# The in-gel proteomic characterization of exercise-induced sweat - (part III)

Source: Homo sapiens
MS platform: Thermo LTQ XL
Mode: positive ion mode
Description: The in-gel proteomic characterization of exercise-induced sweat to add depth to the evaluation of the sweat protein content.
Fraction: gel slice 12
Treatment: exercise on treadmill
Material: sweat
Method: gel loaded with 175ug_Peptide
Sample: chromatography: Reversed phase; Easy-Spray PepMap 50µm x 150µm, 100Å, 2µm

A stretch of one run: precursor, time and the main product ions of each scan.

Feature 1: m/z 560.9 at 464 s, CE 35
159.0,7
336.3,8
339.3,6
385.9,7
423.9,12
425.1,35
445.9,14
446.9,31
448.1,6
454.1,7
463.9,11
465.3,8
466.4,16
467.1,44
485.5,9
515.2,18
516.5,10
517.2,14
528.7,6
541.9,44
542.9,100
544.1,6

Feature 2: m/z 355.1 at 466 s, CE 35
267.0,100
285.0,9
337.0,8
339.1,4

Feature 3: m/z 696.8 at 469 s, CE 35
560.4,28
561.0,100
582.2,6
582.9,9
603.0,8
678.2,7
679.0,12
679.9,5

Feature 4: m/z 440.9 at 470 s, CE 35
159.0,100
305.1,10
325.9,7
326.9,18
329.0,4
341.2,4
344.1,4
346.0,9
347.0,12
379.0,5
380.1,4
382.1,4
395.9,11
396.9,6
399.9,8
417.4,4
420.5,5
421.9,85
423.0,65
423.9,57
439.3,3
441.0,4

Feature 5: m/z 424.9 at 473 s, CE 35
158.9,100
310.2,5
311.1,3
330.9,14
365.0,4
379.6,3
381.0,5
384.2,3
396.8,3
406.1,9
406.9,32
407.9,6

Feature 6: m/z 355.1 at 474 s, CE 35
267.1,100
285.0,10
336.9,6

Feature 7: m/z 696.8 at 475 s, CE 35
560.9,100
582.9,6
679.0,6

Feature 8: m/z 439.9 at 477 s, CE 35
159.0,100
299.9,4
304.5,8
308.1,5
325.9,11
327.0,13
343.9,4
345.9,13
347.0,16
355.0,6
368.0,5
399.8,4
410.4,4
411.2,4
421.1,4
421.8,57
422.9,73
423.9,39
439.9,14

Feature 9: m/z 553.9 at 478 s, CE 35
158.8,24
280.9,5
351.8,6
416.2,7
416.9,17
418.1,16
438.8,30
439.8,47
440.4,8
456.3,8
458.2,12
459.1,23
460.0,32
467.8,11
481.4,7
510.0,10
511.2,13
517.8,11
534.4,33
535.2,43
535.9,100
536.9,18

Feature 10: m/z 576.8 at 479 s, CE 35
238.9,7
266.8,5
355.3,6
381.3,11
414.9,6
440.1,26
441.0,44
462.0,19
462.9,34
479.8,8
480.7,8
482.1,27
482.9,30
514.2,7
519.9,5
531.9,14
533.0,13
534.4,7
546.9,12
558.1,53
559.0,100
560.0,7

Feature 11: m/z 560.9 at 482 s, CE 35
159.0,9
330.2,6
424.0,50
425.0,71
444.2,8
446.1,24
447.0,48
451.8,5
464.3,28
465.7,6
466.7,74
484.5,10
516.2,13
517.2,11
524.1,8
524.9,12
528.9,9
533.4,5
542.2,96
543.0,100
543.8,5
560.8,11

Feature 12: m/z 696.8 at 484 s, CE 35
560.7,100
582.9,10
602.7,4
678.2,7
678.9,8
679.9,4

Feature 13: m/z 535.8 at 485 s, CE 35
400.0,7
421.9,100
439.1,7
439.8,22
441.0,3
447.0,4
516.7,8
517.9,14
519.0,14
520.0,4
521.1,3

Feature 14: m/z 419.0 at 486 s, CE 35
305.0,10
324.4,3
325.0,13
329.2,5
330.1,4
375.2,3
400.4,9
401.0,100
401.9,10
403.0,27
418.8,4

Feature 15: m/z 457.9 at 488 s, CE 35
159.0,100
267.3,6
321.1,16
343.1,20
343.9,12
357.4,6
359.9,14
362.9,7
363.7,24
375.8,7
381.7,9
396.3,11
398.9,18
412.6,21
413.3,8
413.9,8
421.9,15
439.3,35
440.0,83
441.0,26
443.0,6
457.7,21

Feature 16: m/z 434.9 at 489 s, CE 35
243.3,5
258.4,7
298.0,4
302.4,9
320.1,14
321.1,11
340.9,65
346.2,8
358.5,5
362.7,21
364.0,5
366.0,5
373.0,10
390.1,17
391.0,5
399.0,5
402.9,6
406.9,7
416.1,42
416.9,100
417.8,16
434.9,19

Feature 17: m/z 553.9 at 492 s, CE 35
158.9,18
270.5,5
316.9,5
411.9,7
416.4,6
417.0,7
417.9,7
437.3,4
438.9,25
439.9,23
458.8,14
460.1,14
492.3,6
507.9,10
509.1,13
510.1,9
523.0,5
534.8,31
535.8,100
536.7,8
541.7,5
553.6,5

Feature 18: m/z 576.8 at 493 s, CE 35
221.2,16
355.0,30
359.5,13
410.9,16
415.0,11
440.3,29
441.2,47
462.1,68
463.1,95
481.8,10
482.8,62
483.9,9
489.9,9
491.2,12
518.0,14
532.2,21
534.9,11
536.7,9
557.9,59
558.8,100
560.0,30
576.6,20

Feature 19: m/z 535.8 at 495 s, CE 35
399.0,5
420.7,9
421.9,100
439.8,28
441.9,4
516.8,11
517.9,25
519.0,6

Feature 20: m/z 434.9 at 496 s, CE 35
247.1,3
299.0,12
304.8,4
319.9,9
320.8,14
336.9,3
340.0,8
341.0,40
347.0,5
352.4,3
358.8,13
388.6,4
390.8,10
404.1,6
415.7,26
416.9,100
417.8,17

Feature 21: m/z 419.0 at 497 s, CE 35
305.0,7
324.9,23
329.1,5
330.2,5
342.9,5
388.4,4
400.4,15
401.1,100
403.0,30
418.7,7

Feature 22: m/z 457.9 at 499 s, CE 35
159.0,100
321.8,19
342.8,30
344.1,39
347.7,5
356.8,7
361.9,14
362.8,27
364.0,58
383.1,7
385.1,9
396.4,8
397.6,6
413.2,12
419.3,7
428.5,7
429.3,8
439.0,47
440.0,69
440.9,27
442.6,15
443.2,11

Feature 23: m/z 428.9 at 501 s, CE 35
158.9,100
294.5,5
295.1,11
315.9,6
317.0,18
337.0,31
341.0,15
341.9,35
343.1,14
359.6,3
412.1,9
412.9,19

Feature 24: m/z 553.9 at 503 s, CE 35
158.9,39
399.5,6
417.1,19
417.9,13
439.1,27
439.9,48
456.6,28
458.0,4
459.2,13
460.1,16
464.0,6
468.7,10
472.9,5
492.0,12
507.5,4
508.9,9
509.8,16
512.0,7
516.8,5
534.9,74
536.1,100
536.9,7

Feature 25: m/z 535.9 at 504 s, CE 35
421.8,100
439.4,17
440.0,21
491.1,4
516.7,4
517.9,16
518.9,7
520.0,3
535.9,4

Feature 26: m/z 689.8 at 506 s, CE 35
484.9,12
487.1,12
504.0,10
530.9,16
531.6,19
554.9,41
572.6,11
576.0,70
577.0,63
594.1,12
594.9,17
596.8,100
614.6,14
627.8,16
631.2,24
633.7,11
634.9,12
650.0,12
654.6,21
670.8,26
672.8,77
674.8,36

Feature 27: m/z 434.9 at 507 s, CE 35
298.0,8
299.5,6
303.1,8
321.1,11
328.1,7
340.9,75
342.9,6
345.0,7
346.3,6
347.3,7
358.8,22
360.5,8
363.0,7
371.9,5
389.8,14
390.8,9
393.9,12
399.0,15
407.8,5
416.0,44
416.9,100
417.8,20

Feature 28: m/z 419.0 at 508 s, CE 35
304.9,11
325.0,29
330.0,9
331.0,4
401.0,100
402.1,6
403.1,20

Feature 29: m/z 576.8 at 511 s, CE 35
439.8,12
440.9,51
446.9,9
457.5,11
460.9,8
462.3,68
463.1,53
480.2,15
481.4,14
483.0,38
492.7,11
504.9,9
512.5,8
514.1,9
515.3,7
518.9,14
532.0,12
548.1,7
558.3,41
559.0,100
560.1,11
577.0,9

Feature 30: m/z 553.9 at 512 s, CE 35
158.8,20
397.2,9
407.1,6
416.8,10
418.2,13
438.3,7
439.0,22
439.9,39
457.4,8
459.0,31
460.1,12
479.6,8
493.3,8
494.0,8
507.3,6
509.1,23
517.1,11
523.2,6
535.0,22
535.9,100
536.9,23
553.9,12

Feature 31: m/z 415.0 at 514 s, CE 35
320.9,4
327.0,100
344.7,8
397.0,14
397.9,4
399.0,5

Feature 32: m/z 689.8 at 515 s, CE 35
434.1,7
510.0,10
545.7,26
548.0,13
553.8,20
555.0,22
558.9,15
575.7,29
576.8,100
589.9,7
593.2,9
594.8,8
595.9,7
597.0,32
609.3,9
611.0,12
623.5,8
643.2,8
662.8,10
670.8,8
672.4,43
673.1,40

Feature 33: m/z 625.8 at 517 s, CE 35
222.2,10
261.3,8
396.9,9
488.1,9
489.0,36
490.0,52
510.9,99
511.9,24
528.0,18
528.9,12
530.6,28
531.6,17
532.2,17
537.1,20
540.4,7
556.0,7
581.6,8
601.8,13
606.8,100
607.7,65
609.0,7
625.9,8

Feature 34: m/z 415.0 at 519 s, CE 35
300.8,5
320.9,6
327.0,100
344.4,4
345.0,11
370.8,5
394.7,5
396.4,5
397.0,25
397.9,10
399.1,8
414.7,5

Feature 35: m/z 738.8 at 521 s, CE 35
457.0,15
518.1,7
563.1,8
579.8,14
601.8,29
602.8,26
607.0,6
620.0,7
623.9,58
624.9,100
641.5,7
642.2,11
643.9,7
645.0,16
683.7,6
687.9,8
693.3,11
695.2,7
701.9,10
720.1,33
721.0,49
738.8,13

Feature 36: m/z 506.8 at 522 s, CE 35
206.5,13
282.2,10
328.5,11
345.0,11
358.4,13
362.4,12
370.5,34
392.0,18
393.0,81
410.0,9
412.0,11
412.9,32
430.2,10
462.1,29
463.0,17
464.5,9
478.1,13
487.1,12
488.1,94
489.0,100
489.8,84
506.9,24

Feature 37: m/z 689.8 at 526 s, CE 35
418.2,36
535.2,12
552.7,9
554.0,10
554.8,37
558.1,12
576.0,24
577.1,43
580.0,10
593.9,14
594.7,24
596.1,14
596.8,36
602.7,9
604.5,39
610.8,23
628.0,13
644.4,10
649.1,16
659.2,10
671.8,38
673.0,100

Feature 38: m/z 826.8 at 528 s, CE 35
424.8,4
486.2,4
546.6,5
563.1,5
576.8,4
617.3,5
626.2,6
689.6,35
690.8,100
711.7,13
712.9,16
729.6,7
730.5,17
732.9,22
763.0,3
768.9,5
782.5,4
790.9,4
794.7,7
807.7,12
808.3,15
809.1,11

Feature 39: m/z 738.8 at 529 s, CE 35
335.4,9
396.2,11
425.1,15
448.9,17
474.3,12
538.8,8
577.8,9
588.9,12
593.0,8
601.8,18
602.9,75
623.8,49
624.8,99
636.3,19
642.2,16
649.1,11
685.6,10
693.0,16
695.0,20
718.2,12
720.5,100
721.6,39

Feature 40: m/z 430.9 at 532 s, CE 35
159.0,100
295.0,15
316.4,5
317.0,15
334.8,4
337.1,22
341.1,14
342.0,31
343.0,18
412.8,26
414.0,3

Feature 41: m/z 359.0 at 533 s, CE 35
223.0,3
244.8,3
264.7,5
268.1,5
270.1,7
271.2,6
327.0,10
340.0,4
341.0,100
342.2,9
358.8,5

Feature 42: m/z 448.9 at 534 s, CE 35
159.0,24
269.3,8
280.9,37
293.0,9
310.8,12
313.1,9
319.0,15
322.7,14
330.4,11
334.4,44
335.1,38
352.8,10
354.7,33
372.6,9
403.0,10
404.2,12
408.0,18
414.3,8
416.9,19
430.0,34
430.9,100
432.3,15

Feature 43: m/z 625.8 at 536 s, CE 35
343.2,12
440.8,15
449.7,17
467.2,12
468.2,13
483.7,22
488.9,56
489.9,29
511.0,72
511.9,63
528.3,19
531.0,39
532.0,66
535.1,12
578.6,23
581.0,14
581.8,23
590.1,19
606.1,13
607.0,90
607.9,100
624.3,12

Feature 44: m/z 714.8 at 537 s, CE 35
448.4,11
489.3,16
561.1,30
578.0,100
578.9,48
580.1,10
583.0,12
592.7,17
599.9,59
600.6,60
602.2,12
616.3,12
619.3,23
626.8,14
638.9,10
651.1,24
654.9,22
682.7,39
695.6,12
696.6,46
697.5,41
714.7,37

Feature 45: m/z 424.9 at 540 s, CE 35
159.0,100
310.7,6
331.0,10
406.5,20
407.3,4

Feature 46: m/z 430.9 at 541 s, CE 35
158.9,100
295.0,15
316.9,10
334.8,3
336.3,6
337.0,17
341.2,11
342.0,34
343.1,17
359.7,3
412.4,12
413.0,16
413.8,5

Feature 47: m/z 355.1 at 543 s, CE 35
267.0,100
284.9,11
337.0,7
339.0,4

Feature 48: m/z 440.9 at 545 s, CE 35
158.9,100
305.0,11
309.0,4
326.1,6
327.0,21
328.9,4
347.0,26
368.1,3
397.2,5
399.3,7
400.1,5
421.8,92
422.8,57
423.6,18
424.3,4
438.9,8
440.8,8

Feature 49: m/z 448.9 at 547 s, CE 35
159.0,32
190.9,9
280.9,52
313.1,37
317.1,9
334.8,67
353.0,16
354.4,30
355.2,31
363.5,13
372.6,14
384.2,14
386.2,9
387.9,16
395.2,16
400.5,8
403.1,8
406.2,9
417.0,23
430.8,100
432.1,16
449.0,11

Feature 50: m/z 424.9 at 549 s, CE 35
159.0,100
330.0,4
331.0,14
379.0,4
381.1,4
406.8,23
407.9,3

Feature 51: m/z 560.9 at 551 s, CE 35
158.9,9
277.8,10
279.2,9
424.3,23
425.0,61
437.1,11
440.4,11
445.5,23
446.2,21
447.0,16
464.3,8
466.1,21
466.9,92
482.6,8
484.8,18
516.4,18
517.1,51
541.6,20
542.8,100
543.5,18
544.2,22
560.5,20

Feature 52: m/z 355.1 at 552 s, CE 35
267.1,100
284.8,17
337.0,4

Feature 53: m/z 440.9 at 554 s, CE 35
159.0,100
304.9,5
325.9,7
326.9,6
346.0,5
347.2,19
379.2,4
381.2,4
397.0,6
420.9,7
421.8,73
422.8,69
423.8,21
440.8,9

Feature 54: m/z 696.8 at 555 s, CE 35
560.3,16
561.0,100
582.8,10
678.7,9

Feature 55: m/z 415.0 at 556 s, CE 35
300.9,7
320.9,5
327.0,100
344.6,5
396.8,22
397.9,10
399.1,5

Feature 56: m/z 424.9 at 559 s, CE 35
159.0,100
310.2,4
310.9,3
330.0,3
331.0,12
383.6,3
406.1,5
406.9,19
408.0,5

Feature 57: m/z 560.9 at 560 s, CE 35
158.9,10
375.1,5
423.9,13
425.0,57
437.4,6
446.1,17
447.0,34
464.9,6
466.9,44
474.0,7
484.5,5
490.4,6
498.9,8
512.6,6
516.2,8
520.1,5
530.0,5
540.7,5
541.8,33
542.9,100
543.9,8
561.0,9

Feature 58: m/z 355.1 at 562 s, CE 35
267.0,100
284.9,10
337.1,5
339.2,5

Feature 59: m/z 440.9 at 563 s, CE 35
159.0,100
305.0,5
326.2,8
327.1,10
346.4,6
347.1,13
379.9,3
399.5,4
400.1,4
421.3,7
422.0,65
423.0,48
424.0,19
440.5,7

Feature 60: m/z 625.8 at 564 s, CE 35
388.3,10
461.3,17
468.6,10
489.1,48
490.0,29
511.2,41
512.0,58
530.5,29
531.1,20
532.0,11
538.1,11
550.9,12
552.6,13
565.1,17
580.9,16
581.7,16
582.4,20
595.0,12
602.7,18
607.0,100
608.0,54
609.7,18
